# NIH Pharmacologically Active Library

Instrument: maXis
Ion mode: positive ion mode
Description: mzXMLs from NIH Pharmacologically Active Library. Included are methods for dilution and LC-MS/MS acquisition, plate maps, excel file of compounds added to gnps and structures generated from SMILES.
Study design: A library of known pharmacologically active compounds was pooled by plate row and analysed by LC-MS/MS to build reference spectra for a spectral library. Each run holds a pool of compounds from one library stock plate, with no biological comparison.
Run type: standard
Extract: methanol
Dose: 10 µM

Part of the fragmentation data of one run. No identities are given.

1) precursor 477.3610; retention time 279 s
153.0869|9%;158.1623|8%;160.1586|8%;214.9460|8%;218.9293|9%;229.1775|8%;249.1629|14%;250.1770|100%;251.1319|9%;251.1820|19%;252.1723|8%;261.0229|8%;262.9817|7%;263.9057|9%;290.0239|9%;301.0932|8%;314.9854|8%;333.0555|9%

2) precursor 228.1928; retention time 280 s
91.0486|55%;93.0677|48%;95.0824|91%;96.0834|47%;105.0290|43%;107.0829|44%;109.1006|60%;113.9666|57%;121.9510|66%;153.0723|60%;156.0782|100%;157.0827|44%;170.0952|45%;171.1025|92%;174.9831|44%;184.1181|44%;185.1033|54%;215.0502|46%

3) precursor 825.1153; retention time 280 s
105.0372|8%;146.8210|8%;188.1441|8%;215.0486|10%;250.1912|9%;260.8877|8%;261.0305|68%;262.0365|10%;263.0278|17%;283.0350|26%;284.0383|8%;287.0081|8%;305.0213|100%;306.0259|26%;325.0006|9%;434.6960|9%;437.5059|9%;581.0571|12%

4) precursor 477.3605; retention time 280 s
55.0498|12%;90.9466|11%;98.9709|11%;123.1077|10%;144.1059|11%;147.9034|12%;155.8901|12%;196.1643|9%;227.1330|14%;248.0142|12%;250.1753|100%;251.1762|18%;261.0292|10%;309.0191|15%;331.9483|12%;344.9727|11%;357.9841|10%;400.9704|14%

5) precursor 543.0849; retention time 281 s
105.0330|47%;145.9805|32%;160.9935|33%;194.1319|32%;233.0962|33%;250.1778|57%;255.0209|34%;264.9155|35%;283.0370|100%;284.0405|43%;287.0116|35%;299.2207|33%;305.0156|65%;307.0141|45%;332.1443|36%;339.9819|35%;365.6700|40%;408.1044|31%

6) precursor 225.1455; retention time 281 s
74.9751|28%;95.0871|55%;109.0629|27%;121.0673|32%;122.1050|27%;145.1880|28%;149.1023|27%;150.0584|27%;156.0812|39%;168.0833|27%;169.0911|29%;170.0992|32%;171.1007|69%;177.0960|40%;191.0960|28%;195.1006|88%;210.1263|48%;225.1471|100%

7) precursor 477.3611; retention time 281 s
61.0519|14%;94.9552|10%;142.0727|10%;175.9534|9%;180.1256|10%;194.0930|12%;225.1158|9%;250.0623|9%;250.1766|100%;251.1789|26%;255.2126|9%;257.1176|13%;277.1271|10%;338.9770|19%;353.1128|10%;379.0353|10%;399.9589|9%;402.2310|9%

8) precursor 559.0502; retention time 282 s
133.9826|84%;164.9139|67%;202.9347|82%;250.1724|62%;252.9125|66%;253.0898|69%;268.1455|71%;293.1542|82%;302.1579|71%;318.9045|92%;323.2091|84%;339.2299|67%;347.1427|67%;374.9465|84%;391.9348|100%;401.8519|92%;415.2403|62%;506.3803|66%

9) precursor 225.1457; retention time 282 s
107.0864|19%;110.0653|16%;121.0614|15%;121.0984|24%;122.0741|15%;131.0898|18%;149.0905|19%;149.8707|13%;165.1271|19%;167.0696|15%;168.0780|25%;173.1658|14%;177.0874|34%;195.1005|49%;196.1003|17%;210.1256|71%;211.1267|17%;225.1482|100%

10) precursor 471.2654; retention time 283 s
156.0069|17%;172.0336|18%;174.9778|23%;175.0384|19%;181.0859|23%;186.9012|18%;219.2445|29%;247.1274|84%;249.1314|19%;250.1791|100%;251.1778|22%;256.1546|21%;261.0840|26%;265.1428|23%;360.8218|17%;366.8660|21%;371.8119|19%;411.0449|20%

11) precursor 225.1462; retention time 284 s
80.0226|19%;93.0677|22%;108.0925|20%;115.0557|21%;119.0821|22%;121.0615|20%;121.0986|45%;131.0833|20%;135.0791|23%;135.1161|21%;156.1064|22%;156.9730|26%;171.1018|30%;177.0895|20%;178.1064|20%;195.0996|93%;210.1250|77%;225.1481|100%

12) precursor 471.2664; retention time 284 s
92.0967|48%;154.9868|39%;230.9496|47%;247.1357|100%;248.1342|86%;251.1776|40%;252.8966|36%;258.9144|44%;262.7622|36%;274.2024|44%;280.8139|34%;318.8689|34%;330.3909|35%;341.2234|58%;359.2243|40%;362.2031|44%;376.8605|44%;453.2235|42%

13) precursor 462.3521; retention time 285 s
87.0301|27%;191.8341|24%;201.1071|28%;212.1182|22%;219.1723|100%;220.1739|23%;236.1571|23%;247.1279|22%;266.1698|38%;267.1855|22%;303.2036|23%;306.2020|22%;322.2258|32%;326.2255|28%;362.2650|90%;363.2724|43%;407.2925|24%;462.3521|51%

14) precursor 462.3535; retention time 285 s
128.9551|39%;163.1084|31%;204.9472|54%;210.1122|83%;217.1806|50%;219.1731|56%;249.1378|32%;254.9838|30%;259.1259|39%;266.1720|65%;297.8623|37%;322.2299|33%;326.8802|31%;362.2677|100%;363.2635|46%;365.3770|36%;384.1950|44%;462.3525|37%

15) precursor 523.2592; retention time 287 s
136.0711|43%;150.9668|48%;168.0728|66%;247.0967|57%;259.1195|62%;283.2641|48%;286.1086|43%;288.1411|100%;324.1330|41%;329.2054|41%;332.1347|73%;332.8666|49%;342.9279|49%;348.9659|47%;378.1871|52%;394.3190|42%;397.0187|50%;451.1751|59%

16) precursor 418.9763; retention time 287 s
110.0862|16%;114.0878|26%;158.9751|100%;159.9748|36%;160.9702|70%;162.9679|33%;179.0001|19%;223.1075|19%;225.8750|23%;234.8895|26%;255.1300|18%;272.8726|18%;288.0984|21%;304.9425|18%;343.1380|19%;346.2199|25%;348.1670|23%;417.2830|17%

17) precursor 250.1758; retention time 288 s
105.0475|36%;105.0659|30%;132.0383|34%;135.1139|34%;143.9460|40%;144.0965|44%;146.9634|35%;158.0898|32%;160.0372|100%;161.0415|39%;162.1193|38%;164.9191|53%;164.9983|49%;178.0773|31%;189.0134|38%;216.9465|37%;221.8844|41%;232.8624|34%

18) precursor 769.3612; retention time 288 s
172.0520|22%;219.1268|20%;222.1097|19%;233.1099|27%;263.1206|22%;287.1396|29%;288.1328|39%;358.1091|19%;359.1246|21%;410.2365|21%;410.2712|21%;422.1823|35%;450.1658|31%;451.1777|23%;562.0923|21%;579.1754|25%;735.9014|23%;769.3619|100%

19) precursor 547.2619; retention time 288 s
70.1019|40%;196.0418|36%;219.0885|31%;232.0976|30%;246.9154|32%;257.1070|63%;271.0706|30%;312.1492|51%;313.1513|37%;316.8535|32%;329.8884|41%;344.1011|30%;356.1468|34%;446.2213|33%;503.3180|31%;504.2825|32%;531.2283|52%;547.2625|100%

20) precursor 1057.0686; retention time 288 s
100.9650|21%;136.0683|28%;137.0713|20%;162.0585|28%;221.0786|26%;236.0135|27%;563.9578|27%;572.8268|22%;648.7915|24%;709.8885|24%;737.4032|20%;760.6905|22%;808.5605|30%;820.6550|22%;874.6632|22%;943.9658|100%;945.0112|20%;950.5905|20%

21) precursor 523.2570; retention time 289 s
201.0903|51%;227.0042|55%;236.1603|41%;240.8819|37%;245.1078|37%;248.2025|39%;259.1131|37%;271.1165|42%;274.1630|43%;287.1500|39%;288.1559|45%;324.9578|58%;343.2524|50%;380.9948|40%;387.2402|47%;464.8442|51%;483.4057|43%;523.2595|100%

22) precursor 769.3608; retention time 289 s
214.8900|17%;230.0826|18%;260.1171|23%;261.1292|19%;286.1257|27%;287.1353|43%;288.1458|44%;331.1299|46%;332.1340|61%;378.1920|24%;410.2184|17%;422.1813|34%;450.1803|41%;452.1695|19%;465.7074|18%;558.8930|21%;560.8145|18%;769.3621|100%

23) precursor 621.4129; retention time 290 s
164.9370|6%;235.8975|4%;245.0674|5%;281.1011|5%;306.7668|5%;309.9439|4%;346.8903|4%;353.8540|6%;401.4094|4%;461.1911|5%;501.9295|5%;505.3332|5%;526.8052|5%;530.0263|5%;547.9363|6%;584.1632|5%;600.0342|6%;621.4153|100%

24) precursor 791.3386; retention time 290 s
107.9685|12%;124.0859|14%;208.1339|15%;241.0829|13%;256.0848|12%;298.0618|12%;358.0147|12%;358.8894|12%;439.1900|13%;448.1703|11%;481.2072|14%;504.8411|11%;588.9017|12%;684.2556|11%;684.3085|13%;753.8661|12%;775.3080|13%;791.3426|100%

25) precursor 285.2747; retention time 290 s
52.0023|36%;133.9481|50%;157.0355|51%;157.1029|37%;162.8933|38%;169.0912|37%;172.1278|57%;182.1026|42%;184.1119|36%;197.1163|45%;198.1262|29%;198.9229|30%;199.1307|32%;205.1012|38%;226.0068|34%;234.9446|43%;259.1357|41%;283.2256|100%

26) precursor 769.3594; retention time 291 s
91.0549|29%;245.1010|47%;247.1189|20%;271.1119|20%;286.1277|22%;287.1330|47%;288.1400|70%;314.1223|28%;331.1221|52%;332.1304|29%;333.1404|22%;359.1220|26%;378.1916|29%;410.2301|19%;422.1838|51%;423.1841|21%;450.1771|28%;769.3655|100%

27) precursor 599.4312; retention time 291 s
51.9018|33%;115.0742|54%;117.0872|100%;157.1277|41%;177.1091|39%;202.0992|44%;210.1141|56%;233.1722|33%;250.0308|64%;302.3206|52%;315.8992|47%;361.9911|40%;370.8915|36%;380.8239|44%;384.8312|41%;437.0774|38%;508.8019|35%;597.3504|41%

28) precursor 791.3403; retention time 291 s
123.0614|29%;133.0924|36%;227.0852|27%;359.0471|30%;364.6697|29%;373.8412|33%;386.9660|26%;481.2200|26%;538.3940|30%;553.2088|30%;555.0829|28%;639.3052|26%;642.7571|34%;683.2650|27%;683.3131|27%;748.5248|28%;788.1236|41%;791.3415|100%

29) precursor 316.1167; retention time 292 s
98.9947|50%;107.0500|47%;109.8712|37%;115.0529|58%;122.0676|37%;161.0819|35%;183.1704|52%;184.0064|36%;187.8413|34%;204.0591|34%;212.0313|46%;224.8949|60%;245.0984|36%;257.0921|41%;260.0594|100%;263.0592|33%;272.0841|46%;292.9090|36%

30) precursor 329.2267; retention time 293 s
93.0984|62%;100.1147|35%;152.9393|25%;154.0836|28%;155.0685|27%;156.1038|52%;171.0897|23%;184.0116|35%;184.9416|27%;186.1210|35%;198.1289|42%;202.1584|36%;228.1089|27%;241.9207|31%;264.1868|46%;281.2007|33%;310.2167|34%;329.2229|100%

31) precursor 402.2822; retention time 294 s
60.0374|23%;116.0735|29%;158.1223|29%;166.0456|27%;172.1224|24%;174.0769|46%;175.0779|26%;196.0278|23%;203.0697|37%;211.9472|24%;230.1346|100%;231.1418|22%;241.0951|27%;246.9810|23%;257.0570|41%;275.1624|25%;297.0761|29%;323.0374|28%

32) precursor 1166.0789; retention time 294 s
190.0824|19%;226.9532|21%;241.0734|23%;243.0864|25%;245.0752|100%;245.1389|22%;246.0996|23%;251.1115|20%;261.1451|18%;305.1476|19%;305.2067|25%;597.2628|19%;603.1484|18%;796.7802|20%;838.0341|25%;945.3138|22%;971.6503|25%;975.6998|20%

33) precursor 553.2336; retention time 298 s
96.0113|44%;98.9571|45%;117.9627|55%;179.0961|44%;221.1012|100%;231.1737|41%;233.1328|51%;238.9336|47%;264.1904|44%;320.1463|45%;342.8506|46%;366.8777|53%;389.1737|41%;392.8379|50%;437.4188|52%;450.2583|51%;497.6664|45%;506.2999|47%

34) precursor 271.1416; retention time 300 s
101.0170|31%;119.0907|28%;122.0697|36%;131.0839|34%;137.1272|36%;147.1202|33%;147.9736|23%;156.0666|24%;158.9819|31%;159.0193|100%;172.1119|29%;174.9725|33%;186.1292|27%;189.1419|25%;189.1912|34%;193.1568|26%;202.1386|36%;218.9940|25%

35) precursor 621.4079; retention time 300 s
121.9268|26%;188.0758|28%;272.9875|31%;282.9056|30%;296.1847|32%;297.9137|32%;307.1291|28%;315.1725|28%;317.1225|28%;326.8836|27%;341.1865|25%;355.9947|30%;375.4051|28%;382.9395|27%;399.2186|34%;469.1537|40%;487.0971|26%;619.3937|100%

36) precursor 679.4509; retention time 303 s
214.0273|9%;273.1727|8%;275.1694|12%;293.1716|10%;301.9472|10%;329.1046|8%;371.0951|12%;391.0571|11%;403.2501|12%;421.0651|8%;425.8121|11%;453.8473|9%;470.5221|12%;588.7571|8%;592.8645|8%;674.7455|8%;677.8876|13%;679.4577|100%

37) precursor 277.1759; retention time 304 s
65.9425|44%;107.0439|39%;107.0830|42%;124.9677|42%;126.8684|38%;133.1040|48%;136.0897|34%;170.0423|37%;171.0951|42%;201.0451|32%;232.0673|36%;234.9496|100%;235.9493|30%;243.0244|38%;245.1234|34%;248.1147|50%;257.9578|48%;265.1521|40%

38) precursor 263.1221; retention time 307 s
97.9558|42%;97.9992|31%;115.0530|40%;118.0527|31%;129.0705|100%;133.0696|37%;141.0710|38%;144.0727|35%;153.0750|40%;155.0886|36%;156.0892|33%;163.0534|30%;165.0682|48%;167.8795|39%;193.9823|30%;225.0384|29%;234.9508|41%;247.1157|42%

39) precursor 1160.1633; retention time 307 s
115.0103|16%;152.1136|16%;237.1096|18%;239.1606|100%;240.1617|32%;242.0698|16%;245.1142|22%;258.0347|15%;322.2011|21%;579.7075|17%;702.3574|15%;702.9905|20%;749.6695|17%;750.6890|16%;769.2347|20%;871.9992|17%;903.7637|15%;943.9869|19%

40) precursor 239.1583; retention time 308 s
91.9059|46%;101.9555|36%;110.9672|41%;111.0805|34%;121.9841|54%;127.0725|46%;139.0053|51%;148.8904|41%;150.9449|39%;155.0712|42%;156.0795|46%;159.0573|52%;170.0957|78%;171.1057|100%;171.8327|44%;172.1120|41%;183.0950|46%;197.1094|45%

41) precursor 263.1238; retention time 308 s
128.0639|19%;129.0663|18%;141.0685|19%;149.9634|14%;153.0725|14%;154.0776|24%;155.0850|100%;156.0965|23%;162.9923|17%;165.0674|18%;181.0780|18%;183.0789|37%;193.1736|16%;212.9598|14%;217.1806|17%;220.1120|15%;241.0735|18%;261.1420|21%

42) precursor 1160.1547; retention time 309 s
237.1095|32%;239.1581|100%;241.1662|42%;302.0750|42%;379.8341|39%;520.3651|51%;557.0027|32%;702.6365|35%;778.0368|41%;788.9677|40%;800.9041|31%;811.1945|46%;859.1392|36%;891.8889|50%;930.9875|36%;944.9899|96%;965.9572|43%;980.4933|34%

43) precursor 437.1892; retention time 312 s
119.0908|5%;151.0842|5%;166.9985|6%;197.0883|6%;198.0787|5%;202.1161|4%;229.0811|5%;231.0858|5%;245.1420|4%;251.1157|6%;260.0912|4%;265.0937|5%;303.1168|7%;312.0567|5%;334.8705|4%;345.7645|5%;395.3666|4%;437.1897|100%

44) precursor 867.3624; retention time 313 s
105.1066|4%;278.8861|4%;295.2026|4%;314.8018|5%;355.0004|4%;373.1912|4%;392.8496|4%;410.0247|4%;434.6880|4%;437.1818|4%;445.1496|4%;453.1646|100%;454.1685|46%;455.1696|11%;524.0902|4%;609.9525|4%;660.9393|4%;713.3503|4%

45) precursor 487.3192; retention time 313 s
50.9270|43%;106.0618|40%;156.1139|39%;183.0738|96%;184.0766|38%;192.0934|46%;200.1018|100%;212.1820|44%;256.1664|91%;257.1751|46%;259.1067|69%;278.0590|40%;283.1536|46%;300.1787|43%;315.0985|50%;334.8451|50%;340.2425|61%;394.8641|39%

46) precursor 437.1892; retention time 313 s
119.0871|14%;121.0974|4%;133.0349|3%;135.0767|4%;145.0273|4%;169.0625|4%;183.0894|4%;212.9538|4%;230.7892|3%;233.0593|4%;240.1100|4%;268.3213|4%;273.8036|4%;291.9012|4%;303.1064|7%;387.7805|4%;424.8753|3%;437.1903|100%

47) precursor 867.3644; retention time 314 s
128.8284|4%;196.8143|4%;211.9673|3%;229.0900|4%;277.2495|3%;310.9990|4%;361.8318|4%;367.7050|4%;388.8905|3%;437.1904|6%;448.0263|4%;451.2297|3%;453.1669|100%;454.1111|3%;454.1643|36%;455.1679|14%;456.1601|5%;700.8167|4%

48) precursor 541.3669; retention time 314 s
134.9033|42%;141.9066|41%;183.0717|47%;191.0491|55%;196.1113|44%;200.1007|72%;209.1571|44%;212.1760|100%;256.1703|62%;276.8947|47%;283.1366|50%;340.2327|50%;384.2336|44%;429.8541|45%;437.1855|61%;441.3249|50%;442.4866|42%;498.4876|69%

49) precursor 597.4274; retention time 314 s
133.0280|50%;167.0010|47%;180.9787|57%;183.0760|69%;184.8550|52%;200.0983|100%;210.0331|56%;239.1579|53%;248.0956|47%;254.0373|52%;256.1621|46%;274.8751|48%;364.8404|46%;437.0396|54%;437.1861|58%;438.1879|51%;441.3091|45%;469.1061|46%

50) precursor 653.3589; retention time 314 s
132.9844|6%;155.0688|7%;183.9658|9%;247.9075|6%;371.2132|7%;407.4650|8%;417.5022|6%;430.8410|6%;434.4179|7%;437.1020|9%;437.1928|100%;438.1960|49%;438.9974|7%;439.2032|16%;455.2085|6%;483.2739|10%;522.8283|8%;602.5908|6%

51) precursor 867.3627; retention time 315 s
245.3009|7%;246.9372|6%;262.8075|6%;280.9841|6%;315.9399|6%;359.1112|7%;407.1922|8%;435.9088|8%;440.8347|7%;453.1663|100%;454.1690|36%;455.1696|15%;455.4255|6%;456.1637|11%;526.9465|7%;533.8361|10%;632.0236|9%;659.9315|6%

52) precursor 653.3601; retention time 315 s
141.0496|12%;165.0878|10%;220.9336|10%;241.7662|13%;337.1143|9%;356.8516|10%;379.3996|8%;386.1481|10%;401.8319|10%;414.0487|10%;437.1941|100%;438.1955|47%;439.1876|10%;439.2188|10%;443.9200|9%;452.1776|11%;540.1458|9%;544.7723|8%

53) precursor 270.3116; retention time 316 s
107.0728|19%;116.9933|19%;129.0660|15%;145.9230|24%;156.1737|33%;156.9832|20%;158.1886|50%;159.1076|18%;165.1058|18%;182.0919|17%;184.0795|15%;193.0603|15%;194.0905|18%;195.1039|17%;222.0506|21%;252.0430|15%;254.1805|16%;270.3125|100%

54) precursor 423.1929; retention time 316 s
68.9964|17%;119.0909|25%;174.9359|19%;177.0377|21%;185.1234|22%;189.1367|25%;218.9148|23%;232.9293|24%;240.9315|29%;276.2269|17%;295.1960|19%;317.1265|18%;341.2422|17%;348.8175|24%;365.1110|22%;368.1943|20%;409.3724|26%;423.1958|100%

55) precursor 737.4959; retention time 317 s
197.9724|10%;206.0859|9%;263.0692|8%;263.9544|8%;265.1033|9%;285.1367|14%;344.8808|10%;383.1037|8%;393.0748|9%;428.2181|9%;437.1940|10%;473.0165|9%;523.7444|11%;625.1377|9%;658.4854|10%;673.5775|11%;735.4375|8%;737.4937|100%

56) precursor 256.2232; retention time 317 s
95.0854|46%;100.8771|65%;107.0810|47%;110.1009|46%;120.0464|42%;133.0627|33%;152.0425|100%;156.0842|38%;169.0783|42%;184.1161|44%;194.9066|29%;197.1084|48%;198.9342|64%;199.1307|38%;199.9303|39%;222.0743|29%;226.0038|45%;238.1897|24%

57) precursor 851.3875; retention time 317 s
301.1556|32%;305.9586|26%;368.9853|30%;372.8954|30%;437.1842|100%;438.1936|68%;453.1690|26%;468.1202|27%;510.7347|30%;543.9741|26%;586.8026|32%;622.1205|27%;628.3168|26%;652.6965|25%;671.7345|32%;691.1247|28%;807.9892|39%;816.4074|26%

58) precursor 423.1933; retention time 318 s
131.0886|16%;135.0052|28%;169.0989|17%;195.1038|20%;214.9950|18%;244.1614|18%;250.8751|18%;282.0495|19%;287.1567|16%;288.0715|17%;295.1958|22%;295.3224|25%;298.8835|20%;301.8778|17%;348.2265|23%;367.8428|17%;382.1963|20%;423.1977|100%

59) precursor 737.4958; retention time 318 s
102.0922|7%;133.9849|8%;180.0963|8%;279.0923|10%;285.9337|7%;295.1274|7%;319.1748|10%;399.8476|8%;413.2514|9%;437.1840|10%;439.2232|8%;503.3216|9%;512.7111|9%;535.7834|9%;547.7638|10%;642.9693|9%;713.7280|8%;737.4983|100%

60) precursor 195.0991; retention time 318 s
95.0503|29%;117.9208|27%;121.0267|100%;123.0283|13%;134.0540|16%;139.0358|7%;149.0612|33%;156.9606|27%;180.0750|27%
